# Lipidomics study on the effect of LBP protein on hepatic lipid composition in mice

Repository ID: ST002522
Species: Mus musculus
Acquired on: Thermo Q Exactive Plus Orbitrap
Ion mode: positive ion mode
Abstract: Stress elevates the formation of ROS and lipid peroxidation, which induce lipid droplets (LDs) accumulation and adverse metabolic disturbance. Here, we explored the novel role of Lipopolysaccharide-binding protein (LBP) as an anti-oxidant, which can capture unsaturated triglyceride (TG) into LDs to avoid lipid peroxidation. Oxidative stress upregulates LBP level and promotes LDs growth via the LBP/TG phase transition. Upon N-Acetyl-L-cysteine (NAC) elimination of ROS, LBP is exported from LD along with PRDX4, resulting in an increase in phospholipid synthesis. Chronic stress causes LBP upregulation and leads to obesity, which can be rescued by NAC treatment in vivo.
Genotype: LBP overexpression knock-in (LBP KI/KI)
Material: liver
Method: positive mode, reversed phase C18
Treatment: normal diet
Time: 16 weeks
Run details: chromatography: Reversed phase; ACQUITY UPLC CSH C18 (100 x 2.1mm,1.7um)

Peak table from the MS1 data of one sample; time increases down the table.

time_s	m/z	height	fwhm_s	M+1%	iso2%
1034	323.2231	1.5e5	7	-	-
1034	261.2224	1.4e5	8	-	-
1034	610.5445	1.4e5	7	-	-
1034	331.2856	1.4e5	7	-	-
1035	518.4079	4.1e5	11	-	-
1035	612.1867	3.8e5	9	-	-
1035	296.2315	2.6e5	9	-	-
1035	985.8234	2.3e5	7	-	-
1035	226.9524	2.1e5	7	-	-
1035	265.2174	1.9e5	8	-	-
1035	474.3812	1.9e5	7	-	-
1035	614.5742	1.9e5	8	-	-
1035	283.2278	1.7e5	9	-	-
1035	267.2330	1.3e5	7	-	-
1035	207.1388	1.2e5	5	-	-
1035	263.2016	1.1e5	7	-	-
1036	886.8288	7.2e5	4	63	-
1036	342.3103	2.3e5	8	-	-
1036	331.1616	2.1e5	7	-	-
1036	295.9578	2.0e5	7	-	-
1036	249.1861	1.9e5	8	-	-
1036	638.5757	1.3e5	7	-	-
1038	628.5550	4.1e5	9	-	-
1038	613.5626	2.8e5	8	-	-
1038	283.1915	2.6e5	8	-	-
1039	920.8678	2.0e6	14	-	-
1039	974.9160	1.6e6	4	-	-
1039	610.1874	1.1e6	12	-	-
1040	919.8525	1.3e6	12	-	-
1041	279.0945	1.3e6	275	-	-
1041	277.2174	1.2e6	12	-	-
1041	282.2803	1.0e6	195	-	-
1043	217.1081	7.2e5	26	-	-
1046	945.8719	6.0e5	5	44	-
1047	918.8520	1.9e6	5	-	-
1047	1706.5464	1.6e6	7	133	71
1047	1733.5644	6.9e5	5	54	-
1047	628.5549	4.7e5	8	-	-
1047	231.1238	2.0e5	7	-	-
1047	252.2048	1.7e5	7	-	-
1049	862.8270	2.1e6	5	60	-
1049	887.7505	1.7e6	5	48	-
1049	888.8415	1.4e6	5	64	-
1049	593.5537	1.4e6	5	-	-
1049	565.5216	1.2e6	5	-	-
1049	216.7016	9.1e5	5	-	-
1049	875.7935	7.9e5	9	-	-
1049	355.2856	6.1e5	9	-	-
1049	216.7083	6.0e5	5	-	-
1049	868.7871	4.8e5	5	-	-
1049	296.2314	2.5e5	7	-	-
1049	613.5627	2.0e5	7	-	-
1050	855.7459	1.3e6	8	49	-
1050	849.7781	4.0e5	7	-	-
1050	914.8593	3.8e5	5	47	-
1050	235.2066	3.8e5	7	-	-
1050	750.5617	3.3e5	7	-	-
1050	482.4078	2.8e5	7	-	-
1050	392.2892	2.4e5	5	-	-
1050	490.3760	1.7e5	5	-	-
1050	329.2336	1.6e5	5	-	-
1050	369.2654	1.4e5	5	-	-
1050	383.3190	1.1e5	5	-	-
1051	532.3877	1.4e5	5	-	-
1051	329.2699	1.3e5	5	-	-
1053	271.2278	4.2e5	9	-	-
1054	341.3065	1.9e6	173	-	-
1054	984.8935	1.7e6	8	79	-
1054	226.7161	1.5e6	5	-	-
1054	274.2751	8.6e5	17	-	-
1054	354.3380	4.8e5	26	-	-
1054	221.4446	4.4e5	7	-	-
1055	880.3465	2.0e6	5	-	-
1055	220.9580	1.2e6	6	-	-
1055	300.1457	1.0e6	40	-	-
1055	339.2908	6.6e5	181	-	-
1055	245.1395	5.9e5	153	-	-
1056	256.2646	7.0e5	174	-	-
1056	424.3657	6.1e5	9	-	-
1056	358.3692	5.4e5	9	-	-
1058	281.2487	6.5e5	179	-	-
1058	245.2276	3.6e5	9	-	-
1059	1720.5643	7.8e5	4	-	-
1060	867.8254	5.8e5	156	-	-
1060	283.2644	2.2e5	168	-	-
1062	916.8722	9.3e5	5	75	-
1062	566.6263	2.0e5	7	-	-
1062	943.8923	1.7e5	5	-	-
1062	300.2629	1.4e5	7	-	-
1062	575.5054	1.1e5	7	-	-
1063	890.8574	1.5e6	7	75	-
1063	385.2962	1.2e5	181	-	-
1064	882.7653	2.6e5	167	-	-
1064	879.7446	1.9e5	25	-	-
1064	226.9524	1.5e5	25	-	-
1066	960.8997	1.6e6	6	74	-
1066	939.8416	9.8e5	5	-	-
1066	986.9149	9.4e5	8	67	35
1066	864.8056	1.9e5	156	-	-
1067	227.4638	2.1e6	5	-	-
1067	227.4711	1.3e6	5	-	-
1067	949.8991	8.8e5	11	-	-
1067	971.7821	6.6e5	5	-	-
1067	217.1082	5.3e5	172	-	-
1067	228.4520	3.4e5	5	-	-
1067	1063.7152	3.1e5	5	-	-
1067	1743.6397	3.1e5	5	115	-
1067	342.3107	2.9e5	172	-	-
1067	298.2471	2.4e5	165	-	-
1067	823.7621	2.3e5	160	-	-
1067	998.8019	2.3e5	5	-	-
1067	629.5579	2.0e5	172	-	-
1067	265.0046	1.4e5	149	-	-
1067	233.1911	1.2e5	165	-	-
1067	263.1652	1.1e5	11	-	-
1067	264.1969	9.5e4	48	-	-
1067	295.1916	9.3e4	15	-	-
1067	211.1702	9.2e4	16	-	-
1068	227.2204	2.0e6	5	-	-
1068	981.8092	7.5e5	5	53	-
1068	1748.5909	6.0e5	8	127	-
1068	600.5233	3.4e5	164	-	-
1068	488.3969	3.3e5	164	35	-
1068	973.7828	3.2e5	5	-	-
1068	1775.6143	3.2e5	5	149	-
1068	235.1702	2.4e5	8	-	-
1068	253.1807	2.3e5	11	-	-
1068	237.1859	2.3e5	20	-	-
1068	383.3181	2.3e5	160	-	-
1068	587.4735	2.1e5	160	-	-
1068	516.4282	1.9e5	168	-	-
1068	330.3017	1.8e5	181	-	-
1068	280.1633	1.7e5	11	-	-
1068	370.3329	1.7e5	12	-	-
1068	351.2542	1.6e5	16	-	-
1068	253.1444	1.5e5	31	-	-
1068	239.1500	1.4e5	117	-	-
1068	264.2414	1.4e5	104	-	-
1068	254.2488	1.3e5	17	-	-
1068	221.1182	1.2e5	73	-	-
1068	208.1341	1.2e5	21	-	-
1068	232.1175	1.2e5	16	-	-
1068	213.1495	1.1e5	166	-	-
1068	476.3087	1.1e5	11	-	-
1068	385.3384	1.0e5	32	-	-
1069	257.1395	2.2e5	172	-	-
1069	211.1338	1.9e5	172	-	-
1069	270.2439	1.7e5	24	-	-
1069	357.3015	1.6e5	158	-	-
1069	476.3606	1.6e5	29	-	-
1069	313.2023	1.2e5	25	-	-
1069	203.0920	1.1e5	8	-	-
1069	297.1710	1.1e5	34	-	-
1071	974.9145	1.4e5	5	-	-
1071	230.1761	1.2e5	29	-	-
1071	432.3343	1.1e5	20	-	-
1071	249.1495	1.0e5	27	-	-
1072	580.6421	8.3e5	4	-	-
1072	948.8998	5.6e5	161	-	-
1072	944.9058	3.2e5	5	85	-
1072	924.8469	2.1e5	5	-	-
1072	980.2843	9.9e4	18	-	-
1074	892.8752	9.3e5	5	-	-
1074	927.8385	7.3e5	5	71	-
1074	918.8899	7.3e5	5	63	-
1074	925.8955	1.7e5	7	-	-
1074	287.2422	8.8e4	28	-	-
1075	269.2271	1.9e5	36	-	-
1078	962.9153	1.3e6	8	70	-
1078	988.9315	4.9e5	5	89	-
1078	537.1693	1.0e5	9	-	-
1079	941.8553	1.6e6	5	67	-
1079	855.7448	1.3e6	157	64	-
1079	1006.9791	1.7e5	8	100	-
1079	656.5858	1.6e5	152	-	-
1079	546.4391	1.1e5	153	-	-
1079	439.3824	1.0e5	34	-	-
1080	228.2333	1.6e5	156	-	-
1080	553.5130	9.4e4	23	-	-
1080	903.7695	8.8e4	15	-	-
1082	490.3764	2.1e5	185	-	-
1082	301.5434	1.9e5	11	-	-
1082	594.6584	1.3e5	8	-	-
1083	1049.9319	7.0e5	4	-	-
1083	976.9310	1.7e5	19	78	-
1084	1071.9138	1.3e6	8	92	34
1084	1137.0379	4.0e5	7	95	-
1084	610.5441	2.0e5	171	-	-
1084	1108.9862	1.6e5	5	-	-
1084	600.4722	9.5e4	27	-	-
1086	793.6896	1.2e6	12	65	17
1086	1151.0519	5.8e5	7	98	44
1086	285.2586	2.9e5	4	-	-
1086	1093.9734	2.0e5	9	-	-
1086	249.2225	1.0e5	27	-	-
1086	345.8990	1.0e5	5	-	-
1086	846.7577	8.6e4	18	-	-
1087	608.6736	8.4e5	4	-	-
1087	990.9471	7.0e5	5	68	-
1088	253.2174	3.4e5	176	-	-
1088	323.1865	1.0e5	69	-	-
1090	265.1446	9.7e4	27	-	-
1091	537.4483	3.0e5	12	-	-
1091	556.4444	1.8e5	161	-	-
1091	890.8932	1.5e5	7	-	-
1091	891.8178	1.0e5	24	-	-
1091	404.3026	1.0e5	60	-	-
1091	290.2701	8.9e4	20	-	-
1093	225.1496	1.3e5	177	-	-
1093	575.5060	1.1e5	136	-	-
1094	978.9467	3.6e5	7	-	-
1094	1099.9444	2.3e5	5	-	-
1094	603.5380	1.1e5	19	-	-
1094	211.1703	9.4e4	16	-	-
1094	840.7962	9.3e4	18	-	-
1094	688.5947	8.7e4	16	-	-
1095	1094.9896	8.1e5	8	84	-
1095	225.2223	1.5e5	165	-	-
1095	371.3171	9.5e4	22	-	-
1097	1050.9350	3.0e5	8	53	-
1097	680.4842	1.6e5	160	-	-
1097	221.1911	1.1e5	139	-	-
1097	982.2814	1.1e5	36	-	-
1097	427.3801	9.4e4	5	-	-
1097	254.2490	9.1e4	19	-	-
1097	260.1505	8.8e4	8	-	-
1097	614.5392	8.7e4	62	-	-
1098	853.7318	2.0e5	152	-	-
1098	879.7442	1.9e5	13	-	-
1098	873.7796	1.8e5	7	-	-
1098	242.1218	1.7e5	171	-	-
1098	868.8281	1.4e5	144	-	-
1098	901.8094	1.3e5	28	-	-
1098	500.3972	1.0e5	111	-	-
1098	302.3066	1.0e5	38	-	-
1099	992.9627	9.8e5	7	66	-
1099	356.3539	2.2e5	184	-	-
1099	329.2700	1.6e5	164	-	-
1099	214.2539	1.1e5	53	-	-
1099	226.1812	1.1e5	157	-	-
1099	527.4374	9.5e4	44	-	-
1099	453.3600	8.7e4	20	-	-
1101	217.1962	2.0e5	171	-	-
1101	408.3702	1.1e5	74	-	-
1102	283.2837	1.7e5	157	-	-
1102	263.1653	1.3e5	166	-	-
1103	1066.9584	1.2e6	7	76	-
1103	299.2593	5.5e5	178	-	-
1103	310.3117	9.4e4	46	-	-
1103	432.3341	8.8e4	39	-	-
1103	205.1233	8.8e4	15	-	-
1105	316.2495	9.2e4	36	-	-
1105	204.1241	8.8e4	27	-	-
1106	932.8673	1.3e5	114	-	-
1106	455.3389	9.7e4	27	-	-
1106	469.3549	9.7e4	50	-	-
1107	614.5743	2.6e5	164	-	-
1107	419.3175	2.5e5	165	-	-
1107	231.1239	1.8e5	185	-	-
1107	235.1340	8.9e4	11	-	-
1109	801.6978	2.4e5	164	-	-
1109	981.2842	1.0e5	38	-	-
1109	544.4235	9.6e4	42	-	-
1110	827.7838	4.1e5	158	-	-
1110	213.1978	2.5e5	160	-	-
1110	1694.5370	1.4e5	152	-	-
1110	810.7579	1.3e5	84	-	-
1110	219.7019	1.0e5	147	-	-
1110	379.0154	1.0e5	144	-	-
1110	658.5144	1.0e5	69	-	-
1111	399.3274	1.9e5	174	-	-
1111	452.3968	1.7e5	158	-	-
1111	1664.4983	1.4e5	152	-	-
1111	1007.6562	1.4e5	145	-	-
1111	427.3802	1.1e5	16	-	-
1111	299.1865	8.7e4	14	-	-
1113	578.5252	2.4e5	163	-	-
1113	530.4079	1.1e5	111	-	-
1113	296.2596	9.1e4	16	-	-
1114	280.2648	2.0e5	164	-	-
1114	260.1505	1.0e5	7	-	-
1114	371.3171	1.0e5	20	-	-
1114	233.1547	9.4e4	57	-	-
1115	301.5493	1.4e5	18	-	-
1115	827.7139	1.2e5	153	-	-
1117	394.3544	1.4e5	161	-	-
1117	1665.5025	1.4e5	153	-	-
1117	615.5785	1.2e5	115	-	-
1117	441.3744	1.2e5	148	-	-
1117	280.0729	1.1e5	39	-	-
1117	1055.3038	1.0e5	11	-	-
1117	960.8997	9.3e4	34	-	-
1118	613.5630	2.8e5	168	-	-
1118	295.2645	1.6e5	171	-	-
1118	871.7754	1.5e5	153	-	-
1118	1691.5184	1.1e5	53	-	-
1118	254.2490	9.6e4	49	-	-
1120	227.2074	9.9e4	11	-	-
1120	523.4752	9.9e4	31	-	-
1120	297.1708	9.1e4	23	-	-
1120	302.3066	8.8e4	23	-	-
1120	205.1233	8.8e4	12	-	-
1121	237.2225	2.9e5	165	-	-
1121	241.2171	2.2e5	164	-	-
1121	316.2859	1.6e5	171	-	-
1122	612.5596	6.4e5	187	-	-
1122	206.1904	1.5e5	158	-	-
1122	488.3610	1.0e5	156	-	-
1122	294.1249	9.9e4	50	-	-
1122	296.2596	9.6e4	16	-	-
1124	1103.0745	3.4e5	5	-	-
1124	880.9369	1.1e5	12	-	-
1124	299.1865	1.0e5	53	-	-
1124	260.1505	8.9e4	49	-	-
1124	275.2787	8.8e4	40	-	-
1124	277.1810	8.7e4	24	-	-
1124	202.1082	8.7e4	27	-	-
1125	852.9010	1.7e5	148	-	-
1125	257.2122	1.2e5	12	-	-
1125	527.4373	9.9e4	16	-	-
1125	227.1652	9.7e4	50	-	-
1125	370.2969	9.3e4	11	-	-
1125	840.7963	8.7e4	31	-	-
1126	981.2834	8.7e4	15	-	-
1128	796.7427	7.7e5	160	-	-
1128	397.3120	1.4e5	159	-	-
1128	339.2543	9.4e4	62	-	-
1128	537.1688	9.2e4	16	-	-
1129	288.2545	1.6e5	171	-	-
1130	469.3546	1.3e5	23	-	-
1130	228.1969	1.1e5	164	-	-
1132	832.7395	1.2e5	153	-	-
1132	759.2264	1.0e5	162	-	-
1132	1690.5128	1.0e5	24	-	-
1132	344.2443	9.4e4	36	-	-
1132	256.2363	8.9e4	26	-	-
1133	331.1619	5.0e5	152	-	-
1133	839.7934	3.1e5	157	-	-
1133	892.8378	2.2e5	156	-	-
1133	540.4497	1.9e5	163	-	-
1133	852.8822	1.2e5	85	-	-
1134	1693.5345	2.1e5	153	-	-
1134	483.3704	1.9e5	164	-	-
1134	798.7493	1.3e5	150	-	-
1134	553.5128	1.0e5	28	-	-
1134	292.2283	9.2e4	127	-	-
1134	1035.6862	8.7e4	12	-	-
1136	802.7016	1.3e5	153	-	-
1136	640.5552	1.2e5	11	-	-
1136	933.8688	9.1e4	10	-	-
1137	235.2068	3.5e5	175	-	-
1137	205.0869	9.1e4	60	-	-
1139	797.7462	4.6e5	158	-	-
1139	852.7091	1.6e5	149	-	-
1139	489.4004	9.0e4	60	-	-
1139	846.7572	8.7e4	18	-	-
1140	460.3655	1.5e5	188	-	-
1140	331.2856	1.5e5	161	-	-
1140	293.1759	1.0e5	45	-	-
1140	514.4125	9.9e4	15	-	-
1141	1719.5498	1.5e5	151	-	-
1141	385.3386	1.1e5	85	-	-
1141	505.3948	1.0e5	49	-	-
1141	547.4054	9.7e4	24	-	-
1141	280.0728	9.1e4	13	-	-
1141	283.1550	8.8e4	12	-	-
1141	251.2380	8.7e4	19	-	-
1142	338.3431	2.2e5	158	-	-
1142	301.5398	1.1e5	11	-	-
1142	230.1028	9.7e4	23	-	-
1145	553.5129	1.2e5	60	-	-
1145	216.1605	9.4e4	39	-	-
1147	502.3766	1.9e5	168	-	-
1147	532.3872	1.7e5	182	-	-
1147	587.5469	1.5e5	160	-	-
1147	544.4600	1.2e5	128	-	-
1147	343.1555	1.1e5	172	-	-
1147	358.2602	1.1e5	128	-	-
1147	455.3388	1.1e5	30	-	-
1148	239.2016	1.5e5	168	-	-
1148	572.4913	1.4e5	174	-	-
1148	843.7452	1.3e5	164	59	-
1148	261.0670	1.2e5	171	-	-
1148	225.1860	1.2e5	140	-	-
1148	642.5699	1.1e5	62	-	-
1148	371.3171	9.9e4	22	-	-
1148	230.2489	9.5e4	59	-	-
1148	296.2597	9.1e4	35	-	-
1148	427.3072	8.9e4	11	-	-
1149	626.5393	1.3e5	200	-	-
1149	301.5499	1.1e5	14	-	-
1149	980.2833	1.0e5	114	-	-
1149	344.2444	9.7e4	47	-	-
1149	244.1918	8.9e4	53	-	-
1149	411.3488	8.9e4	61	-	-
1151	271.2279	4.8e5	183	-	-
1151	455.3900	3.1e5	132	-	-
1151	586.5436	3.0e5	167	-	-
1151	960.8998	9.0e4	11	-	-
1151	313.2022	8.9e4	55	-	-
